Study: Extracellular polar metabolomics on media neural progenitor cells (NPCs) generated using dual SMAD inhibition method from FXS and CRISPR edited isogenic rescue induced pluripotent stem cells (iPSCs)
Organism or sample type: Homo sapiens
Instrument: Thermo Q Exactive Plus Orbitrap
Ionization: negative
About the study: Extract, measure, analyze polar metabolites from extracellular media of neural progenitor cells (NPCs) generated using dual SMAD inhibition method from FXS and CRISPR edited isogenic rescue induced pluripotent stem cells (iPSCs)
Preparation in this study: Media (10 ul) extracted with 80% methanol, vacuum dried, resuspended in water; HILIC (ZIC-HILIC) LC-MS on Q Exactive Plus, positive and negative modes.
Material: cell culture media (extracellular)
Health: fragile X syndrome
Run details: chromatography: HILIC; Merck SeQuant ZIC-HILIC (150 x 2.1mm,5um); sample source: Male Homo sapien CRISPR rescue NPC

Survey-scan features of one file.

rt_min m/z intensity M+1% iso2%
6.16 135.019 1.1e5 - -
6.16 146.024 1.1e5 - -
6.16 142.040 1.0e5 - -
6.16 172.051 9.8e4 - -
6.16 151.061 8.6e4 - -
6.16 149.035 8.6e4 - -
6.16 165.040 8.3e4 - -
6.16 213.077 7.8e4 - -
6.16 137.071 7.6e4 - -
6.16 121.003 7.1e4 - -
6.16 227.068 7.0e4 - -
6.16 251.105 6.5e4 - -
6.16 259.130 5.7e4 - -
6.16 179.034 5.4e4 - -
6.18 105.045 6.9e5 - -
6.18 108.055 1.9e5 - -
6.18 228.089 1.6e5 - -
6.18 148.062 1.6e5 - -
6.18 191.093 1.3e5 - -
6.18 153.030 1.3e5 - -
6.18 199.061 1.2e5 - -
6.18 147.029 1.1e5 - -
6.18 248.080 1.1e5 - -
6.18 122.071 8.2e4 - -
6.21 129.018 7.1e5 - -
6.21 87.007 7.0e5 - -
6.21 79.956 2.5e5 - -
6.21 481.161 2.5e5 21 -
6.21 108.995 9.8e4 - -
6.21 95.012 8.3e4 - -
6.21 215.056 6.7e4 - -
6.21 172.969 6.2e4 - -
6.23 129.055 6.4e5 - -
6.23 134.972 1.2e5 - -
6.23 172.949 9.4e4 - -
6.23 243.062 5.4e5 - -
6.25 215.067 1.3e5 - -
6.25 171.040 1.1e5 - -
6.25 143.070 8.1e4 - -
6.28 244.065 8.2e4 - -
6.28 89.026 7.4e4 - -
6.28 234.933 5.8e4 - -
6.28 76.971 5.5e4 - -
6.30 167.057 1.3e5 - -
6.30 170.081 8.7e4 - -
6.30 124.006 7.5e4 - -
6.30 145.061 6.0e4 - -
6.30 117.055 5.9e4 - -
6.32 106.980 7.0e5 - -
6.32 133.051 4.4e5 - -
6.32 194.939 2.6e5 - -
6.32 110.975 2.4e5 - -
6.32 151.025 1.1e5 - -
6.32 137.986 9.7e4 - -
6.32 138.019 9.7e4 - -
6.32 150.041 8.2e4 - -
6.32 162.041 6.3e4 - -
6.32 185.046 6.3e4 - -
6.32 485.134 5.7e4 - -
6.32 153.055 5.5e4 - -
6.35 239.070 7.0e4 - -
6.35 192.033 6.7e4 - -
6.37 87.007 5.3e5 - -
6.37 135.030 1.5e5 - -
6.37 94.991 1.2e5 - -
6.37 173.056 1.1e5 - -
6.37 430.078 7.1e4 - -
6.38 376.152 6.0e4 - -
6.40 133.051 4.9e5 - -
6.40 136.998 8.2e4 - -
6.40 170.046 8.0e4 - -
6.40 178.072 7.6e4 - -
6.40 115.050 7.5e4 - -
6.40 218.104 6.7e4 - -
6.40 147.055 6.6e4 - -
6.40 234.041 5.5e4 - -
6.42 326.188 1.3e5 - -
6.42 139.039 8.8e4 - -
6.42 156.063 7.0e4 - -
6.42 108.995 5.9e4 - -
6.44 312.172 1.4e5 - -
6.44 232.065 9.6e4 - -
6.44 74.992 9.3e4 - -
6.45 255.133 1.8e5 - -
6.45 313.931 1.1e5 - -
6.45 352.064 7.5e4 - -
6.47 139.006 2.3e5 - -
6.47 312.019 8.7e4 - -
6.49 133.051 4.8e5 - -
6.49 79.956 2.7e5 - -
6.49 124.970 1.8e5 - -
6.49 211.073 1.1e5 - -
6.49 195.905 9.9e4 - -
6.49 142.040 7.9e4 - -
6.49 215.093 7.1e4 - -
6.49 235.953 7.1e4 - -
6.49 234.933 5.6e4 - -
6.50 292.034 6.6e4 - -
6.52 325.184 6.3e5 - -
6.52 154.086 2.4e5 - -
6.52 187.097 2.2e5 - -
6.52 94.003 2.0e5 - -
6.52 135.030 1.5e5 - -
6.52 117.068 1.1e5 - -
6.52 78.973 8.5e4 - -
6.52 141.066 8.3e4 - -
6.52 291.037 6.4e4 - -
6.52 136.014 6.3e4 - -
6.52 117.054 6.0e4 - -
6.54 92.974 8.4e4 - -
6.54 118.050 6.4e4 - -
6.56 139.006 2.4e5 - -
6.56 94.991 1.3e5 - -
6.56 138.055 8.6e4 - -
6.56 168.049 8.1e4 - -
6.56 340.203 6.7e4 - -
6.56 218.068 6.3e4 - -
6.56 241.072 6.3e4 - -
6.56 220.101 6.0e4 - -
6.59 131.035 6.7e5 - -
6.59 133.051 6.4e5 - -
6.59 140.985 5.5e5 - -
6.59 116.024 1.8e5 - -
6.59 120.019 1.4e5 - -
6.59 132.019 1.4e5 - -
6.59 203.093 1.2e5 - -
6.59 191.093 1.2e5 - -
6.59 146.054 1.2e5 - -
6.59 204.088 1.2e5 - -
6.59 165.077 1.2e5 - -
6.59 199.073 1.1e5 - -
6.59 172.949 1.0e5 - -
6.59 155.035 9.5e4 - -
6.59 135.019 9.1e4 - -
6.59 203.057 8.2e4 - -
6.59 115.014 8.1e4 - -
6.59 137.071 7.8e4 - -
6.59 197.092 7.8e4 - -
6.59 95.012 7.1e4 - -
6.59 147.055 6.9e4 - -
6.59 96.044 6.5e4 - -
6.59 175.953 5.9e4 - -
6.61 116.927 3.8e5 - -
6.61 96.055 1.8e5 - -
6.61 200.093 1.6e5 - -
6.61 188.057 1.3e5 - -
6.61 176.057 1.3e5 - -
6.61 135.067 1.3e5 - -
6.61 148.062 1.2e5 - -
6.61 191.057 1.1e5 - -
6.61 132.029 1.1e5 - -
6.61 158.071 1.1e5 - -
6.61 176.082 1.0e5 - -
6.61 149.035 9.0e4 - -
6.61 162.030 8.6e4 - -
6.61 188.093 8.5e4 - -
6.61 94.970 8.3e4 - -
6.61 213.077 7.9e4 - -
6.61 222.078 7.7e4 - -
6.61 197.082 7.1e4 - -
6.61 215.093 6.8e4 - -
6.61 94.987 6.8e4 - -
6.61 298.156 6.1e4 - -
6.61 165.066 5.9e4 - -
6.62 251.101 8.3e4 - -
6.63 94.983 1.6e5 - -
6.63 103.998 1.2e5 - -
6.63 144.066 9.6e4 - -
6.63 136.990 9.2e4 - -
6.63 126.055 8.8e4 - -
6.63 152.034 7.3e4 - -
6.63 136.998 6.9e4 - -
6.66 79.956 2.0e5 - -
6.66 170.081 9.3e4 - -
6.66 317.112 8.3e4 - -
6.66 99.044 8.2e4 - -
6.66 155.045 7.3e4 - -
6.66 89.026 6.4e4 - -
6.68 288.021 4.2e5 - -
6.68 115.052 9.0e4 - -
6.68 235.953 7.7e4 - -
6.68 96.968 6.6e4 - -
6.68 172.969 6.1e4 - -
6.71 133.051 6.0e5 - -
6.71 136.050 4.0e5 - -
6.71 238.127 1.7e5 - -
6.71 148.014 1.5e5 - -
6.71 174.022 1.1e5 - -
6.71 127.039 1.0e5 - -
6.71 221.154 8.7e4 - -
6.71 185.046 7.7e4 - -
6.71 156.066 7.3e4 - -
6.71 244.119 7.0e4 - -
6.71 227.093 5.6e4 - -
6.71 343.064 5.5e4 - -
6.73 105.018 5.6e5 - -
6.73 135.970 2.4e5 - -
6.73 180.033 1.4e5 - -
6.73 128.009 1.1e5 - -
6.73 89.036 1.0e5 - -
6.73 252.088 1.0e5 - -
6.73 187.108 9.9e4 - -
6.73 194.012 9.6e4 - -
6.73 130.929 5.7e4 - -
6.73 281.108 5.4e4 - -
6.73 282.111 5.8e4 - -
6.75 432.009 5.0e5 22 10
6.75 139.006 2.5e5 - -
6.75 342.120 2.1e5 14 -
6.75 94.976 1.9e5 - -
6.75 200.023 8.5e4 - -
6.75 93.996 7.5e4 - -
6.75 117.055 6.2e4 - -
6.76 358.003 1.2e5 - -
6.76 594.211 8.8e4 - -
6.76 366.053 8.2e4 - -
6.76 290.008 8.2e4 - -
6.78 163.039 4.3e5 - -
6.78 169.097 3.6e5 - -
6.78 119.049 2.5e5 - -
6.78 440.148 2.1e5 22 -
6.78 405.105 2.0e5 - -
6.78 399.097 1.6e5 - -
6.78 181.062 1.2e5 - -
6.78 336.022 1.1e5 - -
6.78 150.055 1.0e5 - -
6.78 411.089 9.6e4 - -
6.78 484.880 9.4e4 - -
6.78 258.044 9.2e4 - -
6.78 212.056 9.0e4 - -
6.78 392.158 8.1e4 - -
6.78 203.051 7.3e4 - -
6.78 223.039 6.5e4 - -
6.78 265.044 5.6e4 - -
6.78 580.162 5.4e4 - -
6.78 311.169 6.8e5 - -
6.80 136.050 5.3e5 - -
6.80 133.050 4.7e5 - -
6.80 413.999 4.1e5 22 11
6.80 297.153 2.8e5 - -
6.80 265.148 2.5e5 - -
6.80 140.071 2.1e5 - -
6.80 163.985 1.9e5 - -
6.80 196.061 1.6e5 - -
6.80 164.046 1.5e5 - -
6.80 136.039 9.8e4 - -
6.80 151.061 8.3e4 - -
6.80 199.061 8.0e4 - -
6.80 204.088 7.2e4 - -
6.80 126.019 7.1e4 - -
6.81 586.180 1.5e5 31 -
6.82 391.155 3.7e5 - -
6.82 339.200 2.6e5 - -
6.82 166.017 1.8e5 - -
6.82 522.183 1.5e5 - -
6.82 447.164 1.4e5 17 -
6.82 124.006 1.3e5 - -
6.82 96.055 1.3e5 - -
6.82 146.054 1.0e5 - -
6.82 133.991 1.0e5 - -
6.82 94.950 8.3e4 - -
6.83 235.121 1.7e5 - -
6.83 258.062 5.4e4 - -
6.85 202.048 5.2e5 - -
6.85 135.044 4.8e5 - -
6.85 267.066 2.8e5 - -
6.85 239.140 2.4e5 - -
6.85 135.011 1.8e5 - -
6.85 184.006 1.1e5 - -
6.85 172.949 9.8e4 - -
6.85 196.028 8.8e4 - -
6.85 166.050 8.1e4 - -
6.85 136.076 8.0e4 - -
6.85 123.978 7.2e4 - -
6.85 136.998 6.6e4 - -
6.85 208.061 6.4e4 - -
6.85 232.028 6.0e4 - -
6.85 280.026 5.9e4 - -
6.85 156.066 5.6e4 - -
6.87 341.109 2.3e5 - -
6.87 134.060 1.2e5 - -
6.87 220.101 8.2e4 - -
6.87 78.973 8.2e4 - -
6.87 281.045 7.4e4 - -
6.87 179.034 7.1e4 - -
6.87 352.858 6.2e4 - -
6.90 94.982 2.0e5 - -
6.90 253.086 1.9e5 16 -
6.90 95.009 8.8e4 - -
6.90 283.069 6.3e4 - -
6.90 172.969 5.7e4 - -
6.92 136.050 3.6e5 - -
6.92 133.051 3.4e5 - -
6.92 94.976 1.6e5 - -
6.92 205.072 1.1e5 - -
6.92 242.041 1.1e5 13 -
6.92 143.070 6.9e4 - -
6.92 175.953 6.4e4 - -
6.92 155.045 6.3e4 - -
6.92 215.093 6.2e4 - -
6.94 77.968 5.1e5 - -
6.94 78.965 4.4e5 - -
6.94 139.039 8.3e4 - -
6.94 162.022 8.2e4 - -
6.94 180.077 7.2e4 - -
6.94 98.034 6.9e4 - -
6.94 158.126 6.7e4 - -
6.94 153.055 6.4e4 - -
6.94 141.066 6.1e4 - -
6.97 93.033 6.7e5 - -
6.97 126.027 1.3e5 - -
6.97 203.013 1.0e5 - -
6.97 174.022 7.3e4 - -
6.97 235.953 6.8e4 - -
6.97 136.039 6.5e4 - -
6.97 149.993 6.1e4 - -
6.97 311.902 2.0e5 - -
6.99 156.943 4.7e5 - -
6.99 120.995 2.1e5 - -
6.99 165.018 1.6e5 - -
6.99 100.984 1.1e5 - -
6.99 209.934 6.4e4 - -
6.99 136.935 5.7e4 - -
7.02 194.939 3.3e5 - -
7.02 369.153 1.8e5 15 -
7.02 312.899 1.5e5 - -
7.02 157.030 6.3e4 - -
7.02 370.869 2.7e5 - -
7.04 137.986 1.6e5 - -
7.04 172.097 7.1e4 - -
7.04 138.019 7.0e4 - -
7.04 328.925 5.8e4 - -
7.04 232.937 5.6e4 - -
7.06 294.888 1.9e5 - -
7.06 94.991 1.4e5 - -
7.06 199.061 9.1e4 - -
7.06 168.049 8.2e4 - -
7.07 293.891 2.9e5 - -
7.09 155.946 7.1e5 13 -
7.09 137.939 1.5e5 - -
7.09 89.013 1.0e5 - -
7.09 371.868 8.2e4 - -
7.09 153.030 6.1e4 - -
7.09 118.050 5.9e4 - -
7.11 136.050 5.5e5 - -
7.11 135.944 3.6e5 - -
7.11 94.983 1.9e5 - -
7.11 146.054 1.3e5 - -
7.11 199.073 1.2e5 - -
7.11 145.061 1.2e5 - -
7.11 211.073 1.1e5 - -
7.11 148.062 1.1e5 - -
7.11 110.043 1.1e5 - -
7.11 120.019 1.0e5 - -
7.11 154.061 9.9e4 - -
7.11 247.093 9.2e4 - -
7.11 185.046 8.7e4 - -
7.11 95.013 8.6e4 - -
7.11 170.046 7.7e4 - -
7.11 201.089 7.7e4 - -
7.11 94.950 7.6e4 - -
7.11 179.034 7.1e4 - -
7.11 94.987 6.7e4 - -
7.11 215.093 6.1e4 - -
7.11 141.066 5.6e4 - -
7.11 239.003 7.0e4 - -
7.13 111.019 5.0e5 - -
7.13 141.018 3.9e5 - -
7.13 90.970 3.2e5 - -
7.13 386.973 1.3e5 - -
7.13 207.051 1.3e5 - -
7.13 132.019 1.1e5 - -
7.13 138.030 1.1e5 - -
7.13 146.024 1.0e5 - -
7.13 287.052 9.5e4 - -
7.13 222.098 9.0e4 - -
7.13 162.030 8.1e4 - -
7.13 195.905 8.1e4 - -
7.13 162.959 6.9e4 - -
7.13 96.044 6.2e4 - -
7.13 272.078 6.1e4 - -
7.13 138.055 5.9e4 - -
7.13 308.995 5.9e4 - -
7.13 140.045 5.8e4 - -
7.13 152.071 5.4e4 - -
7.13 228.915 5.4e4 - -
7.16 200.056 3.9e5 - -
7.16 123.901 1.3e5 - -
7.16 234.932 5.5e4 - -
7.16 168.066 5.5e4 - -
7.16 417.155 6.4e4 18 -
7.18 80.964 6.7e5 - -
7.18 164.038 5.1e5 - -
7.18 103.002 1.2e5 - -
7.18 148.990 1.1e5 - -
7.18 338.004 9.1e4 - -
7.18 172.969 6.9e4 - -
7.18 139.039 6.7e4 - -
7.21 94.983 1.5e5 - -
7.21 167.020 1.4e5 - -
